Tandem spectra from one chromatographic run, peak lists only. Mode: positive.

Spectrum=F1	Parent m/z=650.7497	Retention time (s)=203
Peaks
* 337.1036	100%
* 644.7477	52%
* 644.4127	44%
* 645.0806	25%
* 338.1083	19%
* 645.4188	19%
* 650.7456	7%
* 438.2744	6%
* 392.9168	5%
* 645.7488	4%
* 616.3994	4%
$$$$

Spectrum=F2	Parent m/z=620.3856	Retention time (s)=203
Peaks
* 620.3849	100%
* 101.0592	51%
* 603.3511	37%
* 615.0463	33%
* 614.7118	19%
* 89.0590	17%
* 337.1009	17%
* 604.3536	14%
* 177.1122	13%
* 615.3843	11%
* 133.0838	10%
* 472.9621	10%
* 434.1876	9%
* 305.1659	8%
* 149.0614	8%
* 317.1445	8%
* 613.3950	8%
* 338.1073	7%
* 351.1874	7%
* 618.2234	7%
* 189.1095	6%
* 498.2130	6%
$$$$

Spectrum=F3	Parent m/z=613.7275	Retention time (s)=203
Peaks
* 607.7231	100%
* 607.3894	85%
* 608.0586	80%
* 337.1013	37%
* 608.3907	27%
* 437.2843	27%
* 86.0610	18%
* 393.2560	16%
* 408.9297	16%
* 608.7242	15%
* 310.6969	15%
* 447.2815	14%
* 437.9504	14%
* 242.1533	13%
* 255.1620	13%
* 366.2303	13%
* 579.3696	12%
* 493.9888	11%
* 281.1747	11%
* 465.9684	11%
* 579.0376	11%
* 611.3309	11%
$$$$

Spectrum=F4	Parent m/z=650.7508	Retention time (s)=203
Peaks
* 337.1042	100%
* 644.7475	51%
* 644.4142	45%
* 645.0826	42%
* 645.4194	23%
* 338.1094	21%
* 650.7563	17%
* 438.2767	7%
* 355.8880	5%
* 401.2590	5%
* 434.7726	4%
* 645.7455	4%
$$$$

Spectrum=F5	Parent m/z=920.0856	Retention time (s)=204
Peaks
* 920.0887	100%
* 789.9902	64%
* 911.0753	53%
* 910.5799	49%
* 677.9741	44%
* 392.2419	33%
* 255.1556	32%
* 242.1493	31%
* 912.0895	28%
* 268.1667	27%
* 323.7042	24%
* 310.6930	23%
* 911.5834	22%
* 868.0498	21%
* 565.9551	20%
* 451.9580	19%
* 324.2002	18%
* 379.2402	16%
* 570.3713	15%
* 176.1033	15%
* 353.2198	15%
* 571.8495	15%
$$$$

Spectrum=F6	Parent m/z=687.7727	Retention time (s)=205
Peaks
* 681.7709	100%
* 681.4366	77%
* 687.7697	52%
* 682.1025	48%
* 682.4398	29%
* 323.7030	19%
* 310.6956	18%
* 176.1077	17%
* 268.1702	17%
* 131.0840	14%
* 484.3023	14%
* 364.2284	13%
* 438.9497	13%
* 511.6626	13%
* 682.7692	11%
* 310.2018	11%
* 482.9849	10%
* 190.1244	10%
* 346.8833	10%
* 133.0853	9%
* 512.6617	9%
* 430.2697	9%
$$$$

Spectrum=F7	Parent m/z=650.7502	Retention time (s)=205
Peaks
* 337.1047	100%
* 644.7458	39%
* 644.4163	32%
* 645.0868	21%
* 338.1073	18%
* 645.4152	12%
* 650.7527	9%
* 475.2975	7%
* 474.3088	7%
* 446.9514	5%
* 392.9149	5%
* 255.1589	5%
* 438.2760	5%
* 446.2866	5%
* 401.2514	5%
* 327.2058	5%
* 502.6538	4%
* 86.0573	4%
* 434.7655	4%
$$$$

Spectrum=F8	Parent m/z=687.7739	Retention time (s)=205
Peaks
* 681.7700	100%
* 681.4377	84%
* 682.1041	65%
* 687.7764	32%
* 682.4375	30%
* 438.2774	16%
* 682.7743	16%
* 653.4139	13%
* 371.1123	11%
* 483.9658	11%
* 401.2527	10%
* 323.7075	10%
* 685.3329	10%
* 511.6624	8%
* 429.9400	8%
* 683.1036	8%
* 482.9828	7%
* 176.1066	7%
* 242.1477	6%
* 255.1666	6%
* 287.1766	6%
* 653.7513	6%
$$$$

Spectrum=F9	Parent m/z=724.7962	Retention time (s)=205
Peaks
* 718.8004	100%
* 718.4543	84%
* 719.1238	82%
* 724.7988	71%
* 721.3931	70%
* 133.0845	47%
* 719.4653	30%
* 721.9056	29%
* 475.3005	26%
* 124.0730	26%
* 89.0603	25%
* 177.1104	25%
* 722.4367	25%
* 150.0904	24%
* 287.1767	24%
* 401.2577	24%
* 719.8076	24%
* 383.9114	23%
* 521.6659	23%
* 722.8848	22%
* 255.1614	22%
* 429.9347	20%
$$$$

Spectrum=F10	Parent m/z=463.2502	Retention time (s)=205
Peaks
* 463.2526	100%
* 460.3307	5%
* 443.1348	4%
* 89.0586	3%
* 396.2671	3%
* 157.1336	3%
* 387.0942	3%
* 102.0974	3%
* 277.8037	3%
* 434.1624	3%
* 118.1131	3%
* 192.8381	3%
* 272.1501	3%
* 393.2193	3%
* 393.2998	3%
* 421.2527	3%
* 425.2746	3%
* 126.0844	3%
* 386.2342	3%
* 244.1745	2%
* 354.1426	2%
* 251.0676	2%
$$$$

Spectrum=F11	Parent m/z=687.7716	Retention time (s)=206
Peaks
* 681.7694	100%
* 681.4369	57%
* 682.1049	52%
* 682.4377	32%
* 687.7719	32%
* 682.7707	16%
* 392.9129	13%
* 255.1594	10%
* 475.2954	8%
* 421.7654	6%
* 511.3265	6%
* 483.3150	6%
* 539.6760	6%
* 401.2589	6%
* 438.2744	6%
* 429.9402	5%
* 268.1664	5%
* 484.3029	5%
* 653.0777	5%
* 287.1747	5%
* 327.2123	5%
* 511.6701	5%
$$$$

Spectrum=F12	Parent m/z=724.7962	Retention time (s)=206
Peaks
* 718.7917	100%
* 718.4590	75%
* 719.4600	47%
* 719.1266	46%
* 724.7986	40%
* 255.1607	25%
* 721.8997	20%
* 512.3127	19%
* 310.6972	18%
* 722.3918	18%
* 164.1039	17%
* 719.7950	15%
* 401.2516	14%
* 242.1498	14%
* 512.6563	14%
* 379.2370	13%
* 558.3459	13%
* 133.0860	12%
* 429.9303	12%
* 355.8900	12%
* 521.3373	12%
* 720.1517	11%
$$$$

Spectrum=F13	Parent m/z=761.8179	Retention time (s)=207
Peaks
* 133.0856	100%
* 755.8181	94%
* 89.0632	64%
* 761.8190	62%
* 756.1519	53%
* 754.4263	53%
* 754.9292	48%
* 755.4720	40%
* 181.0485	37%
* 756.8215	34%
* 751.9583	33%
* 752.4614	33%
* 177.1129	33%
* 323.7018	31%
* 687.4218	29%
* 512.6575	29%
* 756.4714	29%
* 557.0320	25%
* 520.9902	22%
* 239.1474	21%
* 297.6859	21%
* 134.0891	21%
$$$$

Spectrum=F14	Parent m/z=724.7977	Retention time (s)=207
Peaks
* 718.7901	100%
* 718.4545	76%
* 719.1282	75%
* 719.4628	51%
* 724.7957	51%
* 719.7903	18%
* 520.3347	17%
* 520.9918	16%
* 721.9017	13%
* 401.2475	12%
* 520.6774	11%
* 466.9578	10%
* 721.3943	10%
* 690.1075	9%
* 503.3018	9%
* 311.1953	8%
* 133.0848	8%
* 512.3131	8%
* 722.4378	8%
* 720.1226	8%
* 392.9177	8%
* 255.1577	8%
$$$$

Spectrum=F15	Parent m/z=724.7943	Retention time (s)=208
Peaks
* 718.7940	100%
* 719.1261	80%
* 718.4574	76%
* 724.7958	74%
* 719.4608	29%
* 521.0009	16%
* 719.7988	15%
* 438.2723	12%
* 690.4463	11%
* 438.9451	11%
* 475.9622	10%
* 520.3338	9%
* 242.1513	9%
* 484.3069	8%
* 327.2058	8%
* 336.7107	8%
* 176.1097	7%
* 512.9932	7%
* 429.9465	7%
* 310.6913	7%
* 379.2369	6%
* 721.3889	6%
$$$$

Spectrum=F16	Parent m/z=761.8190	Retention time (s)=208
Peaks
* 755.8215	100%
* 756.1523	75%
* 761.8156	74%
* 755.4833	63%
* 756.4882	61%
* 89.0585	49%
* 475.3061	36%
* 429.9385	36%
* 392.9193	34%
* 466.9601	34%
* 133.0858	30%
* 392.2340	28%
* 421.7660	26%
* 419.2656	22%
* 150.0904	22%
* 379.2351	22%
* 503.6521	22%
* 409.9190	21%
* 585.3607	21%
* 164.1053	21%
* 182.1071	20%
* 512.3268	20%
$$$$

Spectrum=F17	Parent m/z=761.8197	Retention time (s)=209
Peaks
* 755.8169	100%
* 761.8118	67%
* 755.4817	62%
* 756.1475	60%
* 558.0204	22%
* 756.8240	21%
* 585.3741	21%
* 429.9418	19%
* 557.0215	19%
* 310.6983	19%
* 255.1588	18%
* 124.0754	18%
* 512.3217	18%
* 477.2977	17%
* 392.9153	17%
* 176.1078	17%
* 595.0331	17%
* 475.3029	16%
* 287.1750	16%
* 756.4943	16%
* 438.9419	15%
* 466.9541	15%
$$$$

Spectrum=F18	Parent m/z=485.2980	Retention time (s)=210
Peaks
* 115.0748	100%
* 89.0579	21%
* 164.0677	9%
* 191.0696	9%
* 95.0485	9%
* 483.2947	9%
* 164.1017	8%
* 159.1017	8%
* 154.0953	7%
* 296.1195	7%
* 345.1517	7%
* 177.1342	6%
* 295.1322	6%
* 485.3048	6%
* 109.0701	6%
* 341.1596	6%
* 410.8436	6%
* 446.3022	6%
* 183.0825	6%
* 300.1141	6%
* 391.2560	6%
* 177.1221	5%
$$$$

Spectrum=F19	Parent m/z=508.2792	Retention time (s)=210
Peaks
* 508.2825	100%
* 412.3216	16%
* 89.0579	10%
* 133.0838	8%
* 506.2696	6%
* 299.1927	6%
* 488.2382	6%
* 493.9184	6%
* 505.2566	5%
* 195.1219	5%
* 506.3515	5%
* 161.0820	5%
* 177.1134	5%
* 311.1739	5%
* 435.1729	5%
* 486.1755	5%
* 488.6528	5%
* 501.2658	5%
* 105.0321	5%
* 465.3022	5%
* 473.3267	5%
* 176.1528	5%
$$$$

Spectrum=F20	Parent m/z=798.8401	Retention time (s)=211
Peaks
* 793.1748	100%
* 792.8406	96%
* 798.8510	77%
* 792.5041	70%
* 594.0457	40%
* 793.8333	35%
* 429.9355	26%
* 475.2928	26%
* 410.2617	24%
* 466.9628	23%
* 297.6902	22%
* 235.1422	21%
* 512.6549	21%
* 558.6813	21%
* 177.1140	18%
* 594.3904	18%
* 346.2124	18%
* 481.2634	18%
* 549.3336	18%
* 150.0925	18%
* 475.9672	18%
* 512.3206	17%
$$$$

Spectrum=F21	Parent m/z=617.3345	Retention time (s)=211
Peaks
* 617.3323	100%
* 492.2414	32%
* 608.0630	15%
* 202.0870	15%
* 190.0830	14%
* 614.3734	11%
* 615.3035	11%
* 337.0988	8%
* 608.3881	8%
* 315.1665	8%
* 311.9616	7%
* 604.8996	7%
* 614.2378	7%
* 345.1777	7%
* 133.0703	7%
* 524.2597	7%
* 615.1738	7%
* 365.1410	6%
* 607.7285	6%
* 113.0740	6%
* 263.1085	6%
* 457.1653	6%
$$$$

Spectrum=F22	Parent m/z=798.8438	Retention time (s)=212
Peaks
* 793.1784	100%
* 792.5060	81%
* 798.8439	61%
* 792.8323	60%
* 512.6526	28%
* 323.7028	28%
* 558.3571	28%
* 793.4992	28%
* 379.2355	26%
* 310.6975	26%
* 176.1084	24%
* 793.8589	24%
* 484.3042	23%
* 549.6789	23%
* 209.1261	23%
* 438.2749	23%
* 434.7673	22%
* 549.3548	21%
* 512.3264	20%
* 421.2670	20%
* 558.0123	20%
* 595.0457	19%
$$$$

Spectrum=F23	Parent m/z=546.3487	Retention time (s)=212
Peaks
* 115.0747	100%
* 546.3490	100%
* 529.3232	43%
* 337.1051	41%
* 530.3248	13%
* 89.0604	10%
* 177.1104	10%
* 133.0875	8%
* 116.0790	8%
* 338.1067	7%
* 233.0798	6%
* 247.1541	5%
$$$$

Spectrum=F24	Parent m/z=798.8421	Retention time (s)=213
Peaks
* 792.5073	100%
* 798.8459	93%
* 793.5122	87%
* 792.8326	78%
* 793.1724	71%
* 255.1599	44%
* 176.1105	39%
* 410.2550	33%
* 549.3538	29%
* 595.0346	28%
* 466.9543	27%
* 475.2962	26%
* 346.8835	24%
* 261.1644	23%
* 484.2960	23%
* 493.8179	23%
* 438.9429	21%
* 475.9499	21%
* 566.0293	21%
* 202.1221	21%
* 379.2355	21%
* 604.7055	20%
$$$$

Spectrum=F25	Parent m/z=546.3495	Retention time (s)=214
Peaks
* 115.0743	100%
* 546.3500	90%
* 337.1030	85%
* 529.3236	35%
* 233.0807	15%
* 89.0603	14%
* 133.0852	12%
* 337.0696	12%
* 530.3289	11%
* 338.1083	11%
* 116.0779	11%
* 177.1131	10%
* 159.1008	7%
* 529.2650	7%
* 221.1374	5%
* 531.3318	4%
$$$$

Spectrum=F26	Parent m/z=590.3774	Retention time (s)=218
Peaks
* 590.3719	100%
* 115.0750	90%
* 299.1755	65%
* 573.3474	36%
* 300.1790	20%
* 345.1819	19%
* 116.0774	15%
* 89.0606	12%
* 285.1636	10%
* 133.0870	9%
* 470.2611	9%
* 299.1296	9%
* 344.1698	9%
* 574.3439	8%
* 177.1132	7%
* 165.0715	5%
* 432.7280	5%
* 279.1556	5%
* 424.2585	5%
* 365.1371	4%
* 422.2505	4%
* 243.1244	4%
$$$$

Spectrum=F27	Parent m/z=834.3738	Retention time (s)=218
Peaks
* 180.1012	100%
* 305.1872	19%
* 530.1954	16%
* 834.3675	13%
* 829.5245	10%
* 830.1985	9%
* 829.8529	8%
* 466.9605	8%
* 586.3646	8%
* 525.2903	7%
* 181.1030	7%
* 366.2308	7%
* 830.4822	6%
* 177.1102	6%
* 549.3415	6%
* 310.6959	5%
* 521.3375	5%
* 832.1373	5%
* 89.0583	5%
* 632.0582	5%
* 379.7373	5%
* 401.2507	4%
$$$$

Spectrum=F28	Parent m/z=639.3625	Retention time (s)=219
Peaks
* 639.3587	100%
* 593.3375	12%
* 468.2463	5%
* 636.3979	4%
* 337.1024	4%
* 343.1662	4%
* 344.1746	3%
* 469.2494	3%
* 594.3367	3%
* 89.0581	3%
* 625.2671	2%
* 633.9347	2%
* 365.1392	2%
* 271.1445	2%
* 637.3951	2%
* 285.1479	2%
* 121.0647	2%
* 233.0739	2%
* 619.3873	2%
* 133.0833	2%
* 545.0301	2%
* 115.0743	2%
$$$$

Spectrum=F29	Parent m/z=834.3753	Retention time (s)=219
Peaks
* 180.1015	100%
* 305.1862	31%
* 530.2001	25%
* 829.8566	19%
* 830.1955	18%
* 830.5429	17%
* 89.0586	16%
* 829.5264	15%
* 830.8448	15%
* 181.1028	14%
* 475.3004	13%
* 310.6913	12%
* 631.4055	11%
* 830.4425	10%
* 133.0829	9%
* 306.1948	8%
* 832.1191	8%
* 138.0900	8%
* 802.8458	7%
* 556.3767	7%
* 336.7153	7%
* 549.3512	7%
$$$$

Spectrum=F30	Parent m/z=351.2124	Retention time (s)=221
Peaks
* 351.2152	100%
* 233.1347	8%
* 95.0845	7%
* 137.0583	6%
* 295.2625	6%
* 333.2046	6%
* 182.1168	5%
* 236.9665	5%
* 229.0990	5%
* 123.0459	4%
* 127.0644	4%
* 211.1514	4%
* 267.2359	4%
* 173.0614	4%
* 195.1063	4%
* 289.0009	4%
* 304.1540	4%
* 334.1447	4%
* 139.1138	4%
* 163.0827	4%
* 278.1622	4%
* 349.1656	4%
$$$$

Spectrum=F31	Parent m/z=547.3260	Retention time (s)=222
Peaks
* 337.1055	100%
* 547.3307	66%
* 422.2446	36%
* 298.1678	34%
* 338.1062	26%
* 272.1480	16%
* 545.3232	15%
* 233.0791	15%
* 297.1571	10%
* 144.0759	10%
* 188.0978	9%
* 133.0840	9%
* 271.1466	7%
* 293.1687	7%
* 424.2567	6%
* 177.1080	6%
* 297.9330	6%
* 239.1528	6%
* 467.1896	6%
* 214.0872	5%
* 322.1495	5%
* 415.1328	5%
$$$$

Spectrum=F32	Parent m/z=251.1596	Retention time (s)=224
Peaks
* 166.0858	100%
* 120.0794	99%
* 251.1603	58%
* 167.0892	30%
* 204.1407	12%
* 131.0477	10%
* 166.0651	10%
* 139.0552	7%
* 119.9272	6%
* 85.0645	6%
* 230.0154	6%
* 245.9877	6%
* 165.9953	5%
* 205.1068	5%
* 220.1065	5%
* 182.0324	5%
* 120.0517	5%
* 207.1362	5%
* 230.1253	5%
* 117.0829	4%
* 122.0882	4%
* 186.1054	4%
$$$$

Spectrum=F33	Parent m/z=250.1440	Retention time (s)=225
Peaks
* 166.0849	100%
* 120.0814	74%
* 204.1332	9%
* 132.1048	8%
* 121.0807	8%
* 167.0926	8%
* 131.0520	6%
* 144.0569	6%
* 84.9594	6%
* 215.0263	5%
* 203.1018	5%
* 109.0627	5%
* 240.0383	5%
* 193.0926	5%
* 133.0979	4%
* 229.0761	4%
* 86.0673	4%
$$$$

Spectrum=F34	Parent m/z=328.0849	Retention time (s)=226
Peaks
* 328.0831	100%
* 310.0712	19%
* 91.0545	17%
* 312.0715	8%
* 206.0840	8%
* 105.0322	7%
* 282.0751	7%
* 256.0496	6%
* 309.0737	6%
* 130.1237	5%
* 169.1279	5%
* 149.0601	5%
* 166.1219	4%
* 172.1356	4%
* 274.1733	4%
* 147.1153	4%
* 202.1406	4%
* 224.1021	4%
* 230.0135	4%
* 92.0294	4%
* 144.1362	4%
* 281.9139	4%
$$$$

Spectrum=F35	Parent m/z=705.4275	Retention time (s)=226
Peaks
* 365.1373	100%
* 115.0748	64%
* 705.4284	28%
* 457.2758	17%
* 680.1310	15%
* 89.0565	14%
* 366.1411	14%
* 247.1539	13%
* 311.1990	13%
* 294.0723	12%
* 237.1456	12%
* 613.3467	12%
* 340.9704	12%
* 337.1000	12%
* 380.7384	12%
* 582.7872	12%
* 461.2909	11%
* 567.0237	11%
* 407.0594	11%
* 698.4520	11%
* 251.1557	11%
* 340.1677	11%
$$$$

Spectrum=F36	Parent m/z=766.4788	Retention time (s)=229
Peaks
* 766.4796	100%
* 115.0772	52%
* 89.0587	23%
* 594.2234	19%
* 101.0603	17%
* 441.0093	17%
* 388.2458	15%
* 451.0577	14%
* 460.6886	14%
* 491.8333	14%
* 544.6542	14%
* 763.0046	13%
* 656.0167	13%
* 157.0990	13%
* 435.2727	12%
* 297.6868	12%
* 682.1686	12%
* 401.1310	11%
* 495.8022	11%
* 763.4687	11%
* 607.6198	11%
* 623.3873	11%
$$$$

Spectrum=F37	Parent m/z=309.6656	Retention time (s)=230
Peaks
* 307.1634	100%
* 298.1604	94%
* 211.9298	83%
* 213.9712	82%
* 307.6721	68%
* 275.1987	66%
* 172.9398	62%
* 215.0251	52%
* 167.0866	51%
* 190.9545	50%
* 113.9631	47%
* 224.1396	47%
* 249.1199	47%
* 154.9306	46%
* 195.9568	44%
* 131.9719	42%
* 83.0149	40%
* 303.1041	40%
* 268.1369	39%
* 291.1922	39%
* 144.0789	38%
* 81.0729	37%
$$$$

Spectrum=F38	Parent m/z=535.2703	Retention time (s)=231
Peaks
* 410.1854	100%
* 535.2700	89%
* 409.1762	21%
* 293.1285	21%
* 247.1197	15%
* 411.1779	13%
* 533.2913	9%
* 335.1407	9%
* 245.1066	9%
* 337.1041	8%
* 351.1661	7%
* 350.1569	6%
* 533.2557	6%
* 149.0593	5%
* 333.1433	5%
* 121.1035	5%
* 233.1073	5%
* 243.1641	5%
* 338.1236	5%
* 394.1500	4%
* 227.2305	4%
* 501.1511	4%
$$$$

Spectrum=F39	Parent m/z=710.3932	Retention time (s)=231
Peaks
* 710.3925	100%
* 460.2236	34%
* 365.1355	30%
* 585.3101	25%
* 459.2172	20%
* 708.3859	19%
* 586.3108	9%
* 293.1329	8%
* 337.1031	8%
* 706.4679	8%
* 232.0980	7%
* 458.2035	6%
* 551.3420	6%
* 584.2988	6%
* 705.9605	6%
* 366.1270	6%
* 429.0002	6%
* 394.2519	6%
* 326.1636	5%
* 386.1906	5%
* 565.2902	5%
* 121.0988	5%
$$$$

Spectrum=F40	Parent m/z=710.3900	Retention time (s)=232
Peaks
* 710.3917	100%
* 365.1362	41%
* 708.3732	18%
* 460.2238	15%
* 458.2137	12%
* 585.3043	11%
* 293.1311	11%
* 586.3154	9%
* 366.1369	8%
* 461.2245	6%
* 584.2809	6%
* 398.1807	6%
* 459.2170	5%
* 340.1731	5%
* 706.9547	5%
* 326.1674	4%
* 705.9525	4%
* 705.6982	4%
* 705.4478	4%
* 275.1191	4%
* 400.2045	4%
* 458.2722	4%
$$$$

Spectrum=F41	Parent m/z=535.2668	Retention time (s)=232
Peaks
* 535.2685	100%
* 410.1891	66%
* 533.2495	33%
* 409.1780	18%
* 293.1268	17%
* 243.0933	16%
* 245.1067	14%
* 341.0956	13%
* 533.3024	12%
* 163.0712	12%
* 337.1028	12%
* 411.1931	10%
* 350.1629	10%
* 134.8587	9%
* 532.2354	9%
* 250.0620	9%
* 304.1327	9%
* 336.1756	8%
* 146.0380	8%
* 365.2336	8%
* 490.6621	8%
* 271.0977	7%
$$$$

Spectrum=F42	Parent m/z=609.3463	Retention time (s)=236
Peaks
* 609.3441	100%
* 180.1011	5%
* 149.0611	4%
* 167.1039	4%
* 507.2804	4%
* 270.0715	3%
* 261.1132	3%
* 540.1298	3%
* 438.2901	3%
* 305.1883	3%
* 201.1649	3%
* 373.1947	2%
* 249.0062	2%
* 137.0970	2%
* 197.0195	2%
* 589.3810	2%
* 606.2934	2%
* 135.0927	2%
* 302.1531	2%
* 337.1158	2%
* 361.1894	2%
* 545.3332	2%
$$$$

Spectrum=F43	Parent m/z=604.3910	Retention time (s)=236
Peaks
* 365.1358	100%
* 129.0900	31%
* 604.3903	23%
* 261.1117	21%
* 366.1396	12%
* 89.0585	7%
* 130.0926	5%
* 587.3605	5%
$$$$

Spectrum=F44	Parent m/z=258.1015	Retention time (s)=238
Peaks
* 258.1022	100%
* 215.0214	91%
* 197.0117	67%
* 105.0342	54%
* 164.0767	45%
* 163.0746	39%
* 197.0840	33%
* 209.0665	22%
* 179.0028	19%
* 206.0868	16%
* 160.9934	15%
* 240.1307	15%
* 106.0298	9%
* 191.0558	9%
* 136.0618	7%
* 189.0418	7%
* 196.9855	7%
* 117.0920	6%
* 198.0115	6%
* 249.0982	6%
* 131.0024	5%
* 165.0838	5%
$$$$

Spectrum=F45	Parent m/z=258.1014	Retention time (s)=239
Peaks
* 258.0992	100%
* 163.0749	68%
* 164.0770	62%
* 105.0330	48%
* 197.0825	38%
* 197.0116	33%
* 179.0050	22%
* 118.0944	21%
* 240.1269	20%
* 215.0110	16%
* 165.0848	15%
* 160.9929	13%
* 149.0490	13%
* 206.0849	12%
* 106.0340	11%
* 163.1575	10%
* 117.0889	9%
* 109.1005	8%
* 125.0751	8%
* 107.0484	7%
* 239.1236	6%
* 211.0232	6%
$$$$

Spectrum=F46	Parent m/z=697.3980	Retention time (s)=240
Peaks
* 697.3975	100%
* 387.1997	12%
* 369.1898	9%
* 368.2084	6%
* 269.1133	5%
* 279.1481	5%
* 130.0939	4%
* 527.9830	4%
* 353.2283	4%
* 335.2404	4%
* 694.4431	4%
* 467.1838	4%
* 385.1637	4%
* 129.0932	3%
* 247.0843	3%
* 546.8178	3%
* 596.9218	3%
* 251.0976	3%
* 367.1926	3%
* 682.3271	3%
* 128.1493	3%
* 577.1722	3%
$$$$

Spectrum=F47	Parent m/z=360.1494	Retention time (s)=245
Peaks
* 360.1475	100%
* 163.0735	89%
* 105.0341	23%
* 164.0782	17%
* 216.0775	16%
* 343.1177	11%
* 243.0901	8%
* 163.0483	8%
* 268.1023	7%
* 358.1381	7%
* 149.0588	6%
* 286.1328	6%
* 131.8793	6%
* 329.1289	6%
* 319.1973	5%
* 179.0772	5%
* 339.0704	5%
* 107.0508	5%
* 233.1309	5%
* 306.1805	4%
* 310.0814	4%
* 267.1084	4%
$$$$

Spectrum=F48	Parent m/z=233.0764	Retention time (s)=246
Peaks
* 233.0776	100%
* 215.0217	15%
* 203.1110	7%
* 213.0801	5%
* 105.0280	4%
* 151.0015	4%
* 231.1424	4%
* 111.0829	4%
* 141.0190	4%
* 187.9579	4%
* 203.0120	3%
* 209.0626	3%
* 98.0975	3%
* 221.0756	3%
* 168.1430	3%
* 170.9953	3%
* 222.0585	3%
$$$$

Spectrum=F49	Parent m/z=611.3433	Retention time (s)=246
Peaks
* 168.1029	100%
* 293.1834	90%
* 611.3474	75%
* 150.0894	49%
* 275.1736	31%
* 609.3403	22%
* 294.1895	21%
* 291.1646	19%
* 337.1081	18%
* 127.0931	16%
* 276.1756	16%
* 432.7627	16%
* 121.0675	16%
* 151.0774	15%
* 169.1019	15%
* 609.2225	15%
* 295.2423	14%
* 145.1032	12%
* 246.1144	12%
* 191.0712	11%
* 238.1329	11%
* 480.0623	11%
$$$$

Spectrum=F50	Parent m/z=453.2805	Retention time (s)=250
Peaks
* 453.2808	100%
* 451.2683	7%
* 192.1003	6%
* 341.2474	5%
* 125.0241	5%
* 351.2473	4%
* 319.2015	4%
* 393.2711	4%
* 125.0964	4%
* 415.2892	4%
* 166.0828	4%
* 421.1697	4%
* 149.1307	4%
* 229.1588	3%
* 337.1049	3%
* 375.2373	3%
* 116.0619	3%
* 181.1243	3%
* 352.2632	3%
* 176.1183	3%
* 185.0826	3%
* 143.8708	3%
$$$$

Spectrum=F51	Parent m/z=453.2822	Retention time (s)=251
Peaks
* 453.2810	100%
* 451.2287	8%
* 451.2619	7%
* 415.2337	6%
* 351.2483	5%
* 416.3206	4%
* 363.9595	4%
* 261.1165	4%
* 377.7181	4%
* 254.1840	4%
* 434.3318	4%
* 183.0629	4%
* 375.2457	4%
* 295.1542	4%
* 227.1884	3%
* 258.8722	3%
* 392.2080	3%
* 441.1367	3%
* 134.1072	3%
* 146.1067	3%
* 198.2104	3%
* 230.0365	3%
$$$$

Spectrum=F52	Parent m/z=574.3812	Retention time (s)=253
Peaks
* 337.1026	100%
* 143.1055	65%
* 574.3817	60%
* 261.1085	33%
* 365.1369	30%
* 338.1054	19%
* 557.3552	12%
* 558.3563	9%
* 144.1097	8%
* 262.1154	7%
* 571.3082	7%
* 143.0516	6%
* 338.0656	6%
* 572.3795	5%
* 89.0602	5%
* 169.1076	5%
* 259.1087	5%
* 571.3660	5%
* 233.0784	4%
* 557.3022	4%
$$$$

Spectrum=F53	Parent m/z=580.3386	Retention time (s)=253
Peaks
* 580.3453	100%
* 561.3364	25%
* 337.0905	22%
* 338.1089	21%
* 578.3352	16%
* 267.1549	15%
* 337.1178	13%
* 140.1093	13%
* 577.3005	12%
* 147.0656	12%
* 492.1512	11%
* 151.0472	11%
* 226.1387	11%
* 501.3305	11%
* 281.0361	11%
* 119.0809	10%
* 400.1400	10%
* 292.9631	10%
* 138.8929	10%
* 363.2255	10%
* 212.0810	9%
* 399.2619	9%
$$$$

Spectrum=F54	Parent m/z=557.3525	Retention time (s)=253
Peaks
* 143.1055	100%
* 240.1011	13%
* 345.0476	10%
* 468.5586	10%
* 102.0647	9%
* 337.1006	9%
* 485.4727	8%
* 221.1322	8%
* 266.1266	8%
* 351.1316	8%
* 498.2074	8%
* 109.0256	8%
* 121.0614	8%
* 218.1144	8%
* 287.2293	8%
* 314.2089	8%
* 510.8892	8%
* 142.9393	8%
* 323.0852	8%
* 452.1833	8%
* 520.3439	8%
* 266.0391	7%
$$$$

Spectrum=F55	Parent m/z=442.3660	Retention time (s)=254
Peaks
* 442.3671	100%
* 130.0462	7%
* 233.0749	6%
* 334.1778	5%
* 178.8468	5%
* 182.0967	5%
* 103.0387	4%
* 369.2418	4%
* 399.0688	4%
* 401.1935	4%
* 405.2414	4%
* 440.3055	4%
* 426.2883	4%
* 234.9197	4%
* 270.1196	4%
* 95.0879	4%
* 103.0537	4%
* 122.0485	4%
* 167.0810	4%
* 204.0940	4%
* 303.8870	4%
* 343.6907	4%
$$$$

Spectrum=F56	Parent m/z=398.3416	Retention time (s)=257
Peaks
* 398.3413	100%
* 126.1254	1%
$$$$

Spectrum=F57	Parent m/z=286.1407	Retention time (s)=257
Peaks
* 286.1377	100%
* 251.2001	13%
* 83.0860	13%
* 159.0770	10%
* 245.1488	9%
* 113.0575	9%
* 160.0987	9%
* 81.0691	8%
* 187.1446	8%
* 197.0198	8%
* 256.1208	8%
* 267.1845	8%
* 284.2896	8%
* 196.9936	7%
* 111.0785	7%
* 284.3266	7%
* 232.0621	7%
* 252.1408	6%
* 268.1257	6%
* 229.0332	6%
* 233.1857	6%
* 207.1371	6%
$$$$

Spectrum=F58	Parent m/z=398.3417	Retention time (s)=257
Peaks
* 398.3420	100%
$$$$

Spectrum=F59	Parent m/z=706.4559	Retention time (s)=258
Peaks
* 706.4564	100%
* 365.1324	66%
* 143.1057	49%
* 689.4416	17%
* 89.0611	13%
* 366.1433	11%
* 133.0862	11%
* 361.2366	9%
* 366.0880	7%
* 249.1355	6%
* 389.1869	5%
* 690.4229	5%
* 88.0484	5%
* 154.0278	5%
* 391.2745	5%
* 297.1121	4%
* 330.8638	4%
* 435.6951	4%
* 683.2662	4%
* 202.1200	4%
* 374.1630	4%
* 512.2592	4%
$$$$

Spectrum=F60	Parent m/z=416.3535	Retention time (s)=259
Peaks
* 416.3548	100%
* 379.2760	23%
* 298.2249	20%
* 121.1001	17%
* 147.1161	16%
* 273.2216	14%
* 414.3207	12%
* 379.3063	11%
* 399.3474	11%
* 255.2186	10%
* 283.2098	10%
* 233.0715	10%
* 119.0853	10%
* 230.1163	10%
* 287.1604	10%
* 238.9858	9%
* 135.1142	9%
* 322.2038	9%
* 78.0005	9%
* 97.0665	9%
* 161.0972	9%
* 171.0809	9%
$$$$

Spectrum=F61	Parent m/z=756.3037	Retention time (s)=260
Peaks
* 159.0940	100%
* 445.2372	61%
* 166.0879	53%
* 353.2195	53%
* 365.1389	49%
* 753.8386	48%
* 742.8521	43%
* 371.1339	40%
* 470.2863	39%
* 604.2910	39%
* 580.2303	38%
* 337.0880	37%
* 143.1059	36%
* 600.2219	33%
* 676.9913	33%
* 603.3696	32%
* 443.1753	31%
* 575.2855	31%
* 672.7466	31%
* 752.3773	31%
* 215.0244	30%
* 415.1641	30%
$$$$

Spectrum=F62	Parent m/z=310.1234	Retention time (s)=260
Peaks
* 166.9555	100%
* 100.0204	50%
* 118.0315	36%
* 310.1212	32%
* 254.0587	29%
* 116.0164	26%
* 230.0344	18%
* 223.0197	17%
* 266.0140	15%
* 275.2039	14%
* 231.0404	12%
* 279.0771	9%
* 293.9943	9%
* 184.9639	9%
* 197.9958	8%
* 137.1013	8%
* 117.0117	8%
* 119.0356	7%
* 308.2327	6%
* 293.1829	5%
* 199.0786	5%
* 238.0870	4%
$$$$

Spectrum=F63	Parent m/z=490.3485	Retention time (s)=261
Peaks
* 490.3492	100%
* 430.3311	21%
* 173.1325	14%
* 412.3258	13%
* 255.2083	12%
* 147.1181	12%
* 127.1108	10%
* 453.3183	10%
* 273.1752	9%
* 148.0666	8%
* 488.3089	8%
* 431.3412	8%
* 149.0593	8%
* 331.1686	8%
* 279.2181	8%
* 204.0729	7%
* 408.3312	7%
* 203.1842	7%
* 249.1379	7%
* 161.0975	7%
* 123.0835	6%
* 233.0745	6%
$$$$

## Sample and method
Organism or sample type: Homo sapiens
Mass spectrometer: maXis
Material: feces
Project: Danone fermentation study
